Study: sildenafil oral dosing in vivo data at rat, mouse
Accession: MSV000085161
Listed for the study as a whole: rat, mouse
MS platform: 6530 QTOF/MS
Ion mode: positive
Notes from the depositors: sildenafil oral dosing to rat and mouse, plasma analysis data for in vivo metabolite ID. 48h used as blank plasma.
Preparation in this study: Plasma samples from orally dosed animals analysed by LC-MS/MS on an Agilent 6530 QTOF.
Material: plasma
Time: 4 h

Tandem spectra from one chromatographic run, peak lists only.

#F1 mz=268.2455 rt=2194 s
M/Z | rel_int
:-: | :-:
101.053 | 33
101.071 | 34
103.067 | 32
105.069 | 82
106.072 | 27
107.085 | 100
108.052 | 27
109.103 | 44
111.039 | 39
112.025 | 28
120.880 | 25
120.951 | 29
123.009 | 27
123.077 | 21
129.069 | 26
131.090 | 66
135.108 | 40
135.913 | 31
137.092 | 26
137.956 | 53
145.017 | 44
148.118 | 25
151.003 | 41
151.038 | 28
152.068 | 30
154.072 | 41
166.077 | 44
166.109 | 22
171.075 | 33
173.097 | 43
186.964 | 41
197.126 | 45
197.187 | 23
220.261 | 20
252.975 | 32
253.032 | 20

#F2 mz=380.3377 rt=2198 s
M/Z | rel_int
:-: | :-:
105.068 | 99
105.104 | 24
107.089 | 63
109.098 | 100
113.059 | 34
119.084 | 65
119.132 | 21
121.099 | 34
123.083 | 38
123.115 | 28
133.102 | 58
135.123 | 57
137.140 | 20
139.068 | 32
141.000 | 18
145.094 | 21
147.115 | 55
149.098 | 25
151.054 | 19
159.082 | 25
159.112 | 17
160.091 | 26
162.943 | 32
163.129 | 19
173.086 | 30
183.125 | 35
195.029 | 19
201.164 | 22
213.152 | 22
214.241 | 21
215.180 | 37
227.148 | 22
251.054 | 30
261.095 | 21
307.120 | 18
347.124 | 34

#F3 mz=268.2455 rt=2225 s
M/Z | rel_int
:-: | :-:
100.061 | 19
104.110 | 50
105.073 | 14
105.114 | 15
106.990 | 19
107.046 | 26
109.062 | 16
109.103 | 11
112.991 | 18
113.041 | 9
117.058 | 11
118.923 | 100
119.015 | 8
119.083 | 13
119.133 | 9
119.917 | 9
120.918 | 12
120.972 | 9
121.101 | 16
124.997 | 19
125.086 | 14
129.121 | 9
135.926 | 36
136.932 | 20
143.089 | 10
144.933 | 13
150.067 | 9
162.946 | 20
163.951 | 23
166.067 | 12
167.059 | 9
170.089 | 10
189.106 | 8
196.117 | 10
209.120 | 10
211.150 | 16

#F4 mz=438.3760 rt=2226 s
M/Z | rel_int
:-: | :-:
101.066 | 44
104.107 | 39
109.069 | 28
109.103 | 29
133.088 | 67
135.075 | 17
140.042 | 20
140.821 | 19
145.989 | 25
148.117 | 43
149.031 | 30
150.099 | 22
158.970 | 33
163.022 | 34
166.060 | 23
177.051 | 57
184.069 | 100
187.106 | 18
189.042 | 40
192.958 | 41
197.125 | 23
200.145 | 33
200.213 | 18
201.121 | 25
208.046 | 28
281.109 | 27
284.255 | 28
288.059 | 20
295.202 | 23
295.254 | 23
309.206 | 29
320.203 | 20
320.658 | 23
367.328 | 18
382.163 | 20
426.166 | 23

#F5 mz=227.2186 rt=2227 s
M/Z | rel_int
:-: | :-:
100.958 | 42
102.948 | 23
105.074 | 52
105.107 | 29
109.063 | 100
110.104 | 42
111.984 | 23
121.065 | 67
137.073 | 43
144.079 | 38
148.870 | 24
157.070 | 29
160.078 | 23
170.030 | 28
179.170 | 23
189.101 | 47
220.270 | 24

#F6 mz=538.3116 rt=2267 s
M/Z | rel_int
:-: | :-:
104.107 | 34
105.115 | 5
124.125 | 3
133.100 | 5
145.029 | 5
163.019 | 5
166.972 | 4
170.078 | 6
184.074 | 8
222.993 | 38
224.991 | 9
226.041 | 3
228.032 | 9
240.031 | 3
241.004 | 5
246.050 | 46
247.054 | 4
248.056 | 4
272.947 | 3
275.190 | 4
282.059 | 3
284.064 | 10
326.148 | 4
340.159 | 4
343.190 | 11
345.190 | 11
353.229 | 4
401.660 | 4
404.304 | 10
405.199 | 100
406.204 | 16
417.194 | 34
418.193 | 9
464.264 | 17
484.273 | 5
520.303 | 4

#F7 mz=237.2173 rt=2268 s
M/Z | rel_int
:-: | :-:
102.994 | 43
110.079 | 30
110.966 | 34
112.968 | 20
115.056 | 63
116.062 | 50
119.078 | 23
122.055 | 35
123.076 | 100
123.133 | 21
124.054 | 62
124.128 | 11
127.048 | 47
127.111 | 11
128.047 | 21
129.068 | 16
130.078 | 14
131.051 | 21
131.071 | 12
133.107 | 43
135.114 | 19
136.091 | 13
139.070 | 27
140.053 | 33
148.115 | 30
152.058 | 21
154.078 | 18
155.070 | 16
156.103 | 22
163.060 | 11
164.040 | 36
165.002 | 18
168.076 | 13
182.096 | 20
221.067 | 18
222.045 | 20

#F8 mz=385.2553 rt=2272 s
M/Z | rel_int
:-: | :-:
102.997 | 45
104.114 | 50
107.090 | 100
109.103 | 59
111.053 | 50
111.080 | 33
113.099 | 87
118.922 | 29
119.085 | 56
121.095 | 53
123.051 | 62
123.071 | 38
124.978 | 29
125.057 | 58
131.003 | 41
133.097 | 43
139.000 | 29
149.053 | 43
150.972 | 45
153.015 | 31
153.044 | 34
154.941 | 32
154.988 | 40
167.075 | 32
179.029 | 35
181.048 | 29
187.072 | 41
193.104 | 51
199.006 | 32
209.068 | 42
209.095 | 35
223.134 | 35
229.100 | 36
253.103 | 29
265.059 | 78
327.873 | 51

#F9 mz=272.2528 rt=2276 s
M/Z | rel_int
:-: | :-:
100.927 | 54
100.946 | 27
103.010 | 28
105.067 | 51
107.084 | 46
108.976 | 45
109.103 | 63
111.078 | 35
114.010 | 33
114.946 | 30
119.090 | 22
120.952 | 48
121.976 | 24
122.967 | 24
123.072 | 38
123.113 | 31
128.055 | 22
128.941 | 47
128.973 | 22
129.049 | 32
130.979 | 40
132.958 | 43
133.068 | 25
138.964 | 58
140.960 | 100
141.069 | 24
143.075 | 50
149.913 | 24
150.955 | 40
152.904 | 50
157.090 | 51
160.990 | 31
172.956 | 49
175.110 | 20
180.919 | 59
200.052 | 21

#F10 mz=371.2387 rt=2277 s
M/Z | rel_int
:-: | :-:
102.990 | 37
105.062 | 34
109.108 | 28
112.039 | 47
115.010 | 70
120.077 | 28
121.059 | 51
121.089 | 36
122.943 | 44
123.046 | 25
125.059 | 38
127.984 | 45
133.098 | 31
135.087 | 34
147.114 | 74
151.008 | 45
151.062 | 52
153.046 | 44
160.986 | 26
167.063 | 32
169.075 | 55
170.082 | 29
171.045 | 45
180.872 | 100
180.908 | 26
181.089 | 49
191.137 | 79
195.102 | 43
197.014 | 29
215.106 | 30
216.043 | 47
219.144 | 33
223.126 | 29
234.846 | 32
279.796 | 37
289.915 | 25

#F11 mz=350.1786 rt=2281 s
M/Z | rel_int
:-: | :-:
100.966 | 38
105.064 | 17
108.060 | 71
109.029 | 37
110.989 | 87
112.991 | 24
119.099 | 14
121.053 | 39
122.988 | 63
123.055 | 73
124.986 | 36
126.981 | 100
133.989 | 44
134.033 | 13
134.986 | 88
136.062 | 18
139.005 | 26
146.993 | 51
148.083 | 20
149.005 | 29
151.012 | 30
154.972 | 21
160.022 | 21
161.061 | 24
165.039 | 15
167.041 | 20
168.052 | 15
168.986 | 26
170.994 | 31
175.020 | 27
182.001 | 16
183.003 | 21
211.040 | 18
229.081 | 25
235.030 | 15
246.889 | 15

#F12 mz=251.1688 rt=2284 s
M/Z | rel_int
:-: | :-:
102.030 | 31
102.998 | 29
105.067 | 69
106.027 | 37
106.130 | 39
108.042 | 83
111.083 | 34
116.056 | 20
116.992 | 55
117.023 | 26
117.072 | 40
118.920 | 62
119.099 | 22
120.062 | 27
121.034 | 41
121.061 | 29
122.089 | 24
124.076 | 27
128.059 | 50
128.093 | 28
130.029 | 81
132.084 | 48
134.087 | 30
134.115 | 24
134.891 | 33
136.080 | 26
136.933 | 37
137.003 | 30
140.926 | 54
143.065 | 40
146.991 | 100
148.909 | 22
152.891 | 20
156.085 | 46
161.108 | 35
180.053 | 26

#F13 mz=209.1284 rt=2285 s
M/Z | rel_int
:-: | :-:
101.964 | 13
102.998 | 100
103.020 | 46
103.057 | 19
104.993 | 36
105.031 | 44
105.063 | 54
105.086 | 20
107.043 | 27
107.064 | 10
109.095 | 22
115.001 | 12
116.996 | 92
117.084 | 10
119.980 | 31
120.015 | 13
120.106 | 20
120.954 | 22
120.991 | 52
121.027 | 18
121.086 | 56
122.063 | 28
125.956 | 15
126.049 | 11
128.064 | 47
134.028 | 29
134.076 | 10
137.036 | 11
143.065 | 12
145.886 | 14
146.891 | 10
147.099 | 25
147.132 | 12
149.063 | 22
155.056 | 28
166.064 | 12

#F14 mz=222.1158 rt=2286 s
M/Z | rel_int
:-: | :-:
100.889 | 6
100.931 | 19
101.967 | 7
102.013 | 14
102.036 | 8
102.944 | 6
102.997 | 47
103.055 | 100
103.142 | 7
104.056 | 15
106.977 | 6
107.048 | 59
107.131 | 6
108.052 | 11
108.088 | 11
109.067 | 16
110.968 | 7
115.057 | 22
116.963 | 10
117.060 | 11
118.035 | 13
119.044 | 33
119.077 | 10
120.060 | 9
121.083 | 13
124.083 | 11
130.059 | 17
133.099 | 8
134.065 | 12
135.041 | 32
136.106 | 7
145.083 | 13
146.100 | 7
160.106 | 20
161.104 | 10
178.063 | 14

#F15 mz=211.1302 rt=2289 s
M/Z | rel_int
:-: | :-:
103.051 | 14
105.070 | 69
105.952 | 24
105.975 | 15
106.033 | 22
106.949 | 21
112.959 | 14
113.961 | 17
114.089 | 37
115.046 | 17
116.060 | 28
116.096 | 15
118.927 | 26
120.085 | 13
120.883 | 28
120.953 | 100
121.972 | 40
123.089 | 11
128.056 | 28
128.119 | 11
130.060 | 14
131.933 | 44
139.073 | 12
140.056 | 15
141.049 | 23
142.037 | 11
149.105 | 22
151.019 | 11
151.070 | 29
152.063 | 12
166.083 | 44
167.069 | 28
167.913 | 17
171.224 | 11
186.882 | 16
193.075 | 13

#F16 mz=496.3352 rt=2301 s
M/Z | rel_int
:-: | :-:
104.109 | 76
105.111 | 6
109.105 | 4
111.120 | 4
121.116 | 3
125.000 | 36
125.108 | 3
125.993 | 2
153.124 | 10
163.014 | 2
163.073 | 2
166.064 | 16
183.054 | 2
184.073 | 100
184.166 | 5
185.067 | 3
204.880 | 2
232.885 | 2
241.265 | 2
254.921 | 3
255.775 | 5
258.786 | 2
269.020 | 2
279.805 | 4
283.253 | 5
283.285 | 3
305.732 | 4
313.268 | 3
313.326 | 2
314.791 | 4
324.811 | 3
324.846 | 2
333.795 | 3
350.829 | 2
442.807 | 2
479.206 | 3

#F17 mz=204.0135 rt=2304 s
M/Z | rel_int
:-: | :-:
100.932 | 65
101.020 | 35
101.886 | 16
102.030 | 20
103.001 | 45
103.027 | 53
103.048 | 51
103.073 | 25
103.984 | 37
105.034 | 33
105.058 | 27
107.068 | 17
108.057 | 83
109.054 | 20
114.998 | 30
115.052 | 88
115.069 | 64
116.980 | 20
117.931 | 17
118.066 | 37
137.081 | 58
146.095 | 100
146.136 | 21
146.885 | 58
161.901 | 14

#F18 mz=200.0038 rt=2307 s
M/Z | rel_int
:-: | :-:
100.939 | 31
102.887 | 30
103.950 | 50
104.887 | 22
105.080 | 28
108.053 | 100
112.963 | 49
114.953 | 53
114.979 | 50
115.053 | 76
115.084 | 22
116.044 | 65
116.920 | 62
116.971 | 51
121.102 | 48
122.946 | 51
128.054 | 87
131.923 | 62
131.972 | 23
134.900 | 21
138.925 | 26
153.038 | 60
153.074 | 22
157.961 | 30
161.195 | 22
186.121 | 43
197.249 | 30
198.057 | 23

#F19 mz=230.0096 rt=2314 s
M/Z | rel_int
:-: | :-:
100.932 | 100
101.057 | 8
102.022 | 14
102.952 | 12
102.980 | 25
104.957 | 17
105.035 | 18
105.961 | 15
113.011 | 11
117.013 | 9
119.002 | 11
120.952 | 78
121.090 | 31
122.944 | 13
123.045 | 11
129.000 | 20
129.952 | 18
129.985 | 12
130.039 | 21
130.979 | 10
131.930 | 16
132.902 | 32
132.959 | 13
134.892 | 39
136.105 | 10
136.995 | 24
137.092 | 9
138.953 | 8
146.099 | 17
151.992 | 16
154.905 | 11
157.071 | 9
158.907 | 16
158.927 | 10
158.997 | 20
195.960 | 11

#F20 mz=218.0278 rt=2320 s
M/Z | rel_int
:-: | :-:
100.930 | 53
101.963 | 94
102.991 | 37
103.012 | 36
107.060 | 58
108.914 | 40
112.962 | 52
113.032 | 39
113.962 | 35
114.991 | 42
116.990 | 72
118.916 | 100
118.993 | 50
119.086 | 67
122.935 | 40
129.100 | 28
130.898 | 47
132.943 | 28
133.070 | 25
135.044 | 25
137.996 | 20
140.039 | 43
156.894 | 23
158.911 | 33
159.103 | 46
164.954 | 32
172.878 | 22
184.163 | 20
184.903 | 34
190.826 | 23
192.058 | 73
192.090 | 54

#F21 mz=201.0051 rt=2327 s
M/Z | rel_int
:-: | :-:
100.946 | 47
100.983 | 31
106.943 | 21
109.059 | 20
112.964 | 19
113.059 | 67
114.951 | 54
114.979 | 77
116.970 | 66
116.999 | 20
117.055 | 49
120.033 | 27
121.132 | 19
123.072 | 100
124.941 | 35
124.964 | 20
127.876 | 42
130.045 | 30
152.910 | 20
170.081 | 56
189.964 | 23
195.223 | 20

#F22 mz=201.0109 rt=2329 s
M/Z | rel_int
:-: | :-:
100.931 | 49
100.977 | 17
104.036 | 17
108.043 | 30
108.925 | 15
109.026 | 20
109.065 | 62
111.043 | 41
113.055 | 23
114.966 | 54
118.068 | 51
118.087 | 29
120.942 | 100
122.123 | 17
131.013 | 17
131.062 | 29
132.077 | 32
138.961 | 26
140.908 | 25
165.938 | 15
167.217 | 15
174.948 | 19

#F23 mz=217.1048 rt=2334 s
M/Z | rel_int
:-: | :-:
100.020 | 13
100.930 | 15
101.016 | 62
101.955 | 10
102.934 | 34
102.967 | 17
103.008 | 41
105.079 | 23
105.144 | 9
106.071 | 10
111.929 | 10
112.980 | 14
113.054 | 22
113.968 | 14
114.991 | 32
115.074 | 9
116.974 | 30
118.920 | 100
118.975 | 11
120.950 | 11
122.939 | 24
124.897 | 16
131.931 | 14
132.905 | 13
134.093 | 16
135.904 | 12
140.945 | 13
144.904 | 10
147.086 | 20
158.093 | 10
158.133 | 11
163.960 | 12
165.051 | 17
165.137 | 11
167.048 | 23
212.840 | 18

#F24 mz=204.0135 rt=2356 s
M/Z | rel_int
:-: | :-:
100.928 | 35
100.955 | 20
101.959 | 23
102.031 | 57
102.995 | 92
103.036 | 26
103.960 | 37
105.073 | 76
105.931 | 24
109.017 | 36
116.965 | 23
116.993 | 30
118.021 | 20
118.061 | 19
118.915 | 41
123.077 | 59
124.091 | 20
130.073 | 25
136.842 | 30
144.077 | 100
145.033 | 39
145.052 | 21
148.108 | 32
150.030 | 38
151.047 | 98
162.085 | 26
165.144 | 22

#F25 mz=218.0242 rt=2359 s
M/Z | rel_int
:-: | :-:
100.941 | 100
101.030 | 16
104.044 | 35
109.069 | 19
111.881 | 19
112.969 | 59
113.000 | 26
114.952 | 31
117.026 | 16
117.951 | 28
118.918 | 76
118.989 | 34
122.941 | 63
125.030 | 42
127.931 | 23
128.041 | 35
132.975 | 54
133.091 | 27
134.064 | 20
136.928 | 45
140.956 | 63
158.099 | 17
160.116 | 71
161.888 | 16
162.086 | 31
164.047 | 32
166.070 | 27
167.988 | 17
168.011 | 19
184.082 | 97
192.079 | 53
197.164 | 16

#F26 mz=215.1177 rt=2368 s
M/Z | rel_int
:-: | :-:
101.018 | 22
108.051 | 35
108.978 | 23
109.059 | 39
111.960 | 20
112.073 | 96
112.100 | 38
112.969 | 61
114.037 | 69
114.062 | 35
114.953 | 39
116.981 | 47
117.067 | 85
119.932 | 27
120.950 | 59
120.981 | 55
121.957 | 100
122.879 | 33
123.084 | 97
134.854 | 61
137.111 | 37
140.048 | 20
140.952 | 82
141.009 | 22
142.063 | 65
156.089 | 25

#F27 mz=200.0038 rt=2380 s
M/Z | rel_int
:-: | :-:
100.928 | 65
100.949 | 46
100.975 | 20
103.028 | 56
103.957 | 15
105.066 | 41
105.095 | 13
106.953 | 34
108.047 | 60
112.081 | 24
112.919 | 21
113.961 | 55
116.976 | 29
122.936 | 66
122.985 | 14
123.109 | 13
128.042 | 22
136.942 | 16
137.105 | 13
138.952 | 33
141.101 | 25
142.100 | 13
144.075 | 100
144.120 | 14
158.089 | 19
182.081 | 96
182.105 | 69

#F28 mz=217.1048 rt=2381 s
M/Z | rel_int
:-: | :-:
100.053 | 20
100.121 | 14
100.933 | 39
100.966 | 35
107.092 | 29
115.064 | 26
118.060 | 19
118.918 | 100
118.982 | 11
119.091 | 21
122.947 | 19
124.948 | 18
130.060 | 23
130.927 | 35
130.974 | 16
132.082 | 57
133.077 | 21
135.005 | 20
135.080 | 10
135.826 | 13
148.106 | 18
162.094 | 15
165.085 | 33
167.105 | 12

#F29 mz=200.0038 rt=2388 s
M/Z | rel_int
:-: | :-:
100.851 | 28
100.936 | 24
101.928 | 26
102.033 | 55
108.049 | 69
108.071 | 25
111.072 | 49
113.971 | 22
116.057 | 91
120.960 | 42
120.984 | 23
137.936 | 50
145.070 | 100
145.133 | 22
169.075 | 55
170.050 | 33
179.977 | 20
